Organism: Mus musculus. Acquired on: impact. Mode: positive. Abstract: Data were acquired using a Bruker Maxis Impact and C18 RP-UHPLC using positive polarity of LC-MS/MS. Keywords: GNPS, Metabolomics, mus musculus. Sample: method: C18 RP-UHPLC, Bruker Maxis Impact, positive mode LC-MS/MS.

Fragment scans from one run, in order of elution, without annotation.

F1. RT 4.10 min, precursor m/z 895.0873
strong (>30%): 640.346 392.181 323.161 410.190 641.349 491.245
medium (5-30%): 395.216 685.804 295.130 883.409 526.254 882.910 393.182 159.107 580.738 543.296 673.317 120.077 686.303 187.102 226.111 509.256 212.134 296.152 313.141 382.198 231.163 874.400

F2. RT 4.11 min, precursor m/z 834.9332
strong (>30%): 292.120 136.071 229.147 421.159 834.933 181.091
medium (5-30%): 169.128 625.359 624.857 275.094 197.122 293.123 258.100 422.162 730.354 264.125 625.860 310.203 689.377 617.275 230.150 686.378 689.878 137.074 404.133 731.357 326.160 518.210

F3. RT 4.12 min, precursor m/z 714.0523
strong (>30%): 159.087 129.098 620.823 677.365 677.867 200.133 130.061 621.327
medium (5-30%): 315.135 231.162 298.109 136.070 101.068 86.095 678.362 204.108 363.191 439.733 621.829 207.107 160.089 242.143 187.080 132.076 132.098 556.798 503.779 235.101

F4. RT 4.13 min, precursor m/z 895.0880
strong (>30%): 640.347 392.181 323.161 410.192 641.350 491.247
medium (5-30%): 355.223 526.254 685.802 768.417 395.215 295.131 315.135 883.410 882.907 673.317 120.077 543.295 669.351 159.107 393.183 580.738 686.307 296.151 231.163 187.102 226.111 313.139

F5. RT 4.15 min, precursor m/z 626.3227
strong (>30%): 219.142 120.077 247.136 227.096 217.126 326.161 623.011
medium (5-30%): 365.207 218.141 245.121 220.145 467.740 169.091 503.258 468.244 199.102 464.273 141.098 248.139 374.160 473.225 318.171 345.685 445.230 121.080 624.014 298.166 503.760

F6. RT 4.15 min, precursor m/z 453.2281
strong (>30%): 120.077 227.095 217.127 245.121 166.081 199.101
medium (5-30%): 326.161 143.113 70.064 268.157 171.107 86.094 159.086 218.130 228.098 169.091 246.123 130.060 72.079 121.080 199.174 355.220 298.108 265.145 201.118 141.097 415.217 84.044

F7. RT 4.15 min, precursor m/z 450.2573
strong (>30%): 120.077 217.126 227.096 166.081 245.121 199.101
medium (5-30%): 143.114 70.063 130.060 199.174 72.079 268.157 326.160 159.086 86.094 242.141 169.091 374.158 101.069 183.108 342.172 218.129 141.098 121.081 227.167 171.105 355.222 270.117

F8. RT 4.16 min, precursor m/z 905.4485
strong (>30%): 491.235 735.348 326.161 905.449 227.096
medium (5-30%): 736.351 492.238 245.121 217.127 570.274 268.157 471.209 740.374 265.146 638.299 199.102 737.355 387.227 327.165 415.221 641.310 741.378 473.224
weak (<5%): 571.280 472.211 493.240 806.378 298.166

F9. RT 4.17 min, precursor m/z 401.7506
strong (>30%): 251.142 110.068 223.148
medium (5-30%): 178.128 166.056 229.146 70.063 364.223 234.117 252.145 183.143 376.188 211.137 224.150 86.095 233.131 138.061 261.127 279.137 111.072 377.187 184.148 132.097 348.195
weak (<5%): 235.118 365.228 330.183 206.123

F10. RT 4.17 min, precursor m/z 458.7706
strong (>30%): 365.182 229.147 110.068 347.172
medium (5-30%): 366.185 251.141 233.133 223.148 230.151 70.064 279.135 348.166 330.147 261.129 200.133 392.218 374.205 183.144 138.062 86.095 111.071 450.269
weak (<5%): 337.186 224.149 376.185 252.143 349.162 346.212

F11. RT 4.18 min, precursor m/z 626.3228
strong (>30%): 623.011 219.143 120.077 624.014
medium (5-30%): 247.137 217.127 227.095 326.162 365.205 218.142 540.991 220.146 245.121 467.742 468.243 169.092 464.270 473.220 478.976 345.684 70.064 199.102 622.011 159.087 318.173 445.231
weak (<5%): 141.096 471.208

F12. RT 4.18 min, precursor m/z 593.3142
strong (>30%): 343.154 470.251 344.160 345.169
medium (5-30%): 591.299 471.253 593.314 346.171 469.240 468.236 466.218 467.225
weak (<5%): 129.098 166.081 180.097 472.255 126.087 136.070 285.152 263.129

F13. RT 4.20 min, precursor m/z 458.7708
strong (>30%): 365.181 229.147 322.082 336.098 110.068 304.072 347.171
medium (5-30%): 223.149 251.142 70.064 366.185 233.131 206.074 261.125 230.148 348.159 279.139 200.132 330.147 337.101 323.081 162.088 166.081 234.136 86.094 138.065 376.188 183.143

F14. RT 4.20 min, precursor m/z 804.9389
strong (>30%): 159.086 315.135 427.242 710.372 412.232 298.111 739.395 689.861 355.690 690.362 739.896
medium (5-30%): 242.142 532.798 625.833 300.181 626.338 130.061 468.770 201.116 690.865 86.094 414.202 533.297 412.731 231.164 341.207 428.243 795.458

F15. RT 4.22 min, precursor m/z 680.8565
strong (>30%): 229.148
medium (5-30%): 217.075 230.151 110.068 189.081 251.143 70.064 672.300
weak (<5%): 316.140 494.222 171.071 559.218 365.181 223.149 445.180 183.142 607.301 461.272 478.262 343.153 211.138 593.287 673.303 364.224 565.291 461.720 129.063 439.278

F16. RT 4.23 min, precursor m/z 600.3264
strong (>30%): 136.072 183.143 120.077 129.099 132.097
medium (5-30%): 86.093 339.194 211.137 591.293 244.122 519.784 119.046 207.105 582.805 478.217 84.041 502.253 525.773 137.074 444.240 573.280 101.066 350.121 231.164 533.785 477.241 228.161 582.310

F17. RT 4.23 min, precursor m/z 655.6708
strong (>30%): 120.077 219.142 227.095 217.128 247.137
medium (5-30%): 326.159 245.121 169.092 199.100 129.098 141.098 220.145 244.124 186.119 473.222 374.158 445.229 201.117 248.141 471.205 244.089 180.097 173.122 316.157 218.132 228.100 183.141 327.165

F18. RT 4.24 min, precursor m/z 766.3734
strong (>30%): 407.179 120.077 397.154 269.098 682.330 747.846 485.225 748.347 673.320 392.181 682.828 380.160 485.726 425.190 310.129 296.151 655.347 159.109 748.854 323.160 395.217 338.161 146.113 195.107 555.297 526.251 278.142 683.326

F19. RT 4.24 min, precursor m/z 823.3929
strong (>30%): 392.180 640.346 323.161 295.130 410.191 775.362 473.194 226.112 120.077 395.219 578.764 775.865 641.347
medium (5-30%): 212.134 578.257 278.142 159.108 526.254 393.185 491.250 673.315 231.162 583.229 266.116 455.171 229.149 726.338 411.191

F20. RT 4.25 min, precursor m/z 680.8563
strong (>30%): 229.148
medium (5-30%): 217.075 230.151 110.068 189.081 251.142 70.064 316.140 171.071 494.223
weak (<5%): 672.299 559.217 183.143 365.183 223.148 445.178 607.300 343.153 461.721 466.228 244.086 461.273 478.263 593.290 342.228 364.224 655.279 145.092

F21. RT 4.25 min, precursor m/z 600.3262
strong (>30%): 136.071 129.097 120.076
medium (5-30%): 339.190 183.142 211.139 582.305 496.298 226.112 86.093 297.182 132.095 591.293 110.065 583.309 478.218 568.315 84.078 101.069 397.228 212.141 244.117 573.286 84.042 511.771 235.100 331.153 342.174

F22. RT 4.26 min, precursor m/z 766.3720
strong (>30%): 764.410 392.180 120.076
medium (5-30%): 407.182 397.154 673.326 747.847 380.161 485.224 682.331 269.098 748.348 682.831 159.108 295.132 338.162 310.130 296.152 759.313 425.191 526.253 655.347 632.795 683.328 195.107 471.230 226.113 410.193

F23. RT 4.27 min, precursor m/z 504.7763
strong (>30%): 136.071 339.193 183.144 211.137
medium (5-30%): 249.153 502.250 137.074 340.198 277.145 292.120 86.094 264.127 101.068 228.164 247.100 132.097 242.142 503.254 250.156 184.146 474.257
weak (<5%): 246.116 212.140 374.199 235.134 72.079 311.198 231.163

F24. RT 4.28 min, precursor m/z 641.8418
strong (>30%): 159.087 384.176 497.257 130.061
medium (5-30%): 610.335 297.146 315.135 298.109 231.163 101.068 256.121 185.087 498.259 410.227 160.090 273.148 204.107 242.143 187.081 611.341 385.179 469.261 84.042 627.361 132.098 157.092 170.054 270.117

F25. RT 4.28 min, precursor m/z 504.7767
strong (>30%): 136.071 339.192 183.143
medium (5-30%): 249.152 211.138 86.094 502.250 340.195 264.127 228.164 292.120 137.076 101.068 247.100 70.064 277.148 132.098 503.255 72.081 474.264 184.144 230.144 119.046
weak (<5%): 120.077 212.141 250.154 374.192 231.162

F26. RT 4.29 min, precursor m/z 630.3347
strong (>30%): 229.148
medium (5-30%): 187.102 110.068 458.174 230.150 215.096 571.259 344.135 494.225 183.144 607.298 244.086 251.141 188.106
weak (<5%): 231.153 223.149 70.064 86.095 459.177 461.258 211.136 365.183 572.258 376.187 430.177 543.269 102.052 169.091

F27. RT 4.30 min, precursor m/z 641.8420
strong (>30%): 159.086 384.176 497.256 130.061 297.146
medium (5-30%): 610.336 185.087 298.110 231.164 256.123 315.136 410.231 187.082 101.070 86.094 84.043 160.091 627.364 385.180 298.149 469.263 204.103 132.098 157.093 611.336 200.098 270.117 463.233

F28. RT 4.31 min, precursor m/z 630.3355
strong (>30%): 229.148 187.101
medium (5-30%): 110.069 70.065 251.144 607.300 230.150 215.096 159.087 120.077 223.150 571.254 183.148 86.093 494.215 458.179 127.083 461.255 101.068 459.171 478.261 554.227 198.110 344.138
weak (<5%): 543.263 136.068 502.262 365.185

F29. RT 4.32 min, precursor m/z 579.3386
strong (>30%): 365.182 147.072 130.045 478.261 211.136 110.067
medium (5-30%): 183.144 366.185 347.172 251.141 479.265 86.095 260.149 470.283 393.225 575.310 324.221 223.147 330.704 461.267 393.726 148.075 261.153 421.273 120.076 450.272 392.217 288.153

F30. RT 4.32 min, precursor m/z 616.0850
strong (>30%): 136.072 539.989 181.091 486.250 475.980 120.077 477.977 504.268 519.301 487.250 86.095 355.150 129.096
medium (5-30%): 520.230 549.629 464.268 226.113 227.099 463.936 613.285 558.004 506.959 112.083 583.323 392.175 502.208 409.163 541.258

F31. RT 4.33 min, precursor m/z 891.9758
strong (>30%): 292.120 891.976 421.159 136.072 342.229 181.092
medium (5-30%): 681.398 197.122 681.900 169.128 730.355 275.094 211.137 183.144 258.100 293.124 422.162 617.276 310.203 682.400 745.918 264.126 404.135 518.209 343.233 825.929 326.162 826.432

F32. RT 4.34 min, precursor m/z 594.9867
strong (>30%): 136.072 181.092 292.120
medium (5-30%): 169.129 421.160 183.144 464.269 86.094 132.098 197.122 275.095 70.064 264.125 293.125 258.101 137.074 211.138 467.260 342.231 422.162 280.157 510.788 155.075 326.159 230.105 465.269 518.210 182.096

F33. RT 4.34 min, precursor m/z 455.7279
strong (>30%): 136.072 292.120 181.092
medium (5-30%): 86.094 409.193 169.129 275.095 227.098 137.070 258.099 424.676 424.180 293.120 70.064 209.084 119.042 412.182 422.166 264.127 84.042 445.726 338.130 423.186 91.053 258.069 129.064 421.159 414.696

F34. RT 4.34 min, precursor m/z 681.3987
strong (>30%): 169.129 197.122
medium (5-30%): 681.397 211.138 510.789 183.143 342.229 231.163 170.132 310.204 185.159 559.314 511.289 86.094 213.153 367.221 70.064 462.260 559.816 496.791 198.125 567.329 615.854 311.205 404.713 567.829 343.232 245.179

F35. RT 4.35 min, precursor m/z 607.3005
strong (>30%): 136.072 181.092
medium (5-30%): 180.096 303.166 70.064 275.093 258.067 120.078 137.075 319.153 169.127 230.107 317.136 119.045 182.102 197.121 602.315 147.041 199.172 488.259
weak (<5%): 292.120 293.122 327.156 484.551 91.052 183.149 258.100 110.065

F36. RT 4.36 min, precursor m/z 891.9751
strong (>30%): 292.120 136.072 421.160 891.975 181.091 342.229
medium (5-30%): 681.397 197.121 681.899 169.129 211.138 183.144 275.093 730.358 422.158 293.120 617.274 258.101 310.202 404.134 518.208 682.400 745.919 280.155 264.127 343.230 702.361 787.377

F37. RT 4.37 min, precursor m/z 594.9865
strong (>30%): 593.310 136.072
medium (5-30%): 464.269 181.092 183.143 169.127 201.118 344.166 86.095 129.099 120.079 292.120 70.064 465.273 226.145
weak (<5%): 132.096 155.078 263.132 545.774 468.243 338.126 245.181 462.261 421.160 410.239 227.097 339.197 342.221

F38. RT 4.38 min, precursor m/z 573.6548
strong (>30%): 355.253 373.262
medium (5-30%): 399.668 356.255 120.076 413.663 337.242 147.112 159.112 400.169 161.127 169.127 219.106 197.122 86.094 358.146 230.107 332.185 414.166 213.156 181.117 212.096 185.123 191.111 374.264
weak (<5%): 227.170 258.101 195.070

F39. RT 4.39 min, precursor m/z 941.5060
strong (>30%): 941.507 292.120 421.159 136.071
medium (5-30%): 441.293 181.091 730.930 730.354 825.927 882.468 826.428 731.430 882.969 231.163 617.273 615.851 211.137 422.162 197.122 169.128 275.094 293.123 258.100 616.352 826.929 795.448 883.469 672.392

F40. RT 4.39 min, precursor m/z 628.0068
strong (>30%): 136.071 292.120 181.091 421.159 231.163
medium (5-30%): 169.128 86.094 197.122 275.093 293.122 258.100 183.144 264.126 137.075 70.064 617.273 422.161 510.787 310.202 118.082 211.137 511.288 182.095 404.133 232.166 230.106 280.157
weak (<5%): 518.208

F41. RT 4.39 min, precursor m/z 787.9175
strong (>30%): 229.148 187.138
medium (5-30%): 215.132 230.150 431.200 188.141 787.919 251.142
weak (<5%): 110.068 316.177 607.300 439.277 217.075 494.221 183.143 689.413 216.135 461.271 530.266 316.140 552.359 413.189 478.264 502.272 142.118 365.182 342.230 211.138

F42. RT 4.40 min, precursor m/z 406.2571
strong (>30%): 120.077
medium (5-30%): 146.113 233.157 86.094 121.079
weak (<5%): 234.160 187.141 259.193 103.051 147.115 261.153 260.197 396.678

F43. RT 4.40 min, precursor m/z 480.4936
strong (>30%): 136.071 181.092
medium (5-30%): 292.120 169.129 147.039 457.716 421.159 86.095 119.044 458.218 70.063 137.073 466.234 84.042 258.097 91.052 275.093 227.095 338.122
weak (<5%): 202.083 352.655 445.218 167.076 293.126 209.085 436.706 260.126 127.083

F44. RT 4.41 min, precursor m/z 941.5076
strong (>30%): 941.508 292.120 421.159 136.071
medium (5-30%): 181.092 441.294 730.930 825.927 730.354 826.430 731.431 882.468 617.274 615.852 231.163 882.969 197.122 211.138 169.128 422.162 275.094 293.123 258.100 616.354 183.144 826.930 310.203 795.449

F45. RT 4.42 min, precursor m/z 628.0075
strong (>30%): 136.071 292.120 181.091 421.159
medium (5-30%): 231.163 86.094 169.128 275.094 197.122 183.143 293.123 70.064 137.074 258.099 264.125 211.137 118.083 310.203 404.133 422.161 510.788 182.093 617.274 258.069 393.216 209.085 155.076
weak (<5%): 230.106

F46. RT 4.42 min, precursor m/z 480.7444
strong (>30%): 136.071 181.091
medium (5-30%): 292.120 457.716 119.045 169.128 137.074 86.093 147.039 421.159 70.063 275.095 91.052 458.218 338.126 388.187 352.654
weak (<5%): 258.070 191.111 258.100 459.220 422.157 293.124 436.706 120.077 466.729 167.075 331.147

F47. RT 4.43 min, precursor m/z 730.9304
strong (>30%): 169.128 197.123
medium (5-30%): 730.930 559.313 615.853 616.354 510.789 231.163 559.813 672.892 672.392 511.287 310.201 183.143 441.292 211.137 86.095 170.132 616.856 70.064 198.125 367.221 461.257 496.787 601.855 673.392 560.313 602.352

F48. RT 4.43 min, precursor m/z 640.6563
strong (>30%): 136.071 181.091
medium (5-30%): 292.119 169.129 137.075 147.039 119.046 258.101 197.124 275.093
weak (<5%): 86.095 484.561 258.069 595.313 421.157 612.318 264.124 231.163 595.811 219.108 101.067 187.137 507.250 580.283 620.834 293.125

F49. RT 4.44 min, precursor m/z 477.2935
strong (>30%): 191.112 120.077 219.107 146.113
medium (5-30%): 86.095 259.194 136.071 192.116 220.110 121.080 233.159 181.091 292.119
weak (<5%): 457.718 147.115 169.129 260.200 119.047 332.187 199.177 87.097 416.244 275.099 436.705 84.042 261.153 258.100 147.040

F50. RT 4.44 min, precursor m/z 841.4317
strong (>30%): 227.096 475.208 583.307 624.354 296.187 326.161 525.287 606.342 584.309 197.123 409.196
medium (5-30%): 395.254 230.106 455.251 199.101 625.354 342.171 476.210 249.119 507.278 426.222 427.254 169.128 508.263 607.340 298.169 809.395 555.312

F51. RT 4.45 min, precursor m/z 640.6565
strong (>30%): 136.071 181.091
medium (5-30%): 292.121 169.128 275.094 137.074 258.102 101.068 219.106 612.322 147.039 183.144 472.201 293.116 119.045 86.093 621.328 91.051 241.074
weak (<5%): 620.835 196.081 365.137 84.044 511.252 197.124 258.067 421.158 120.077
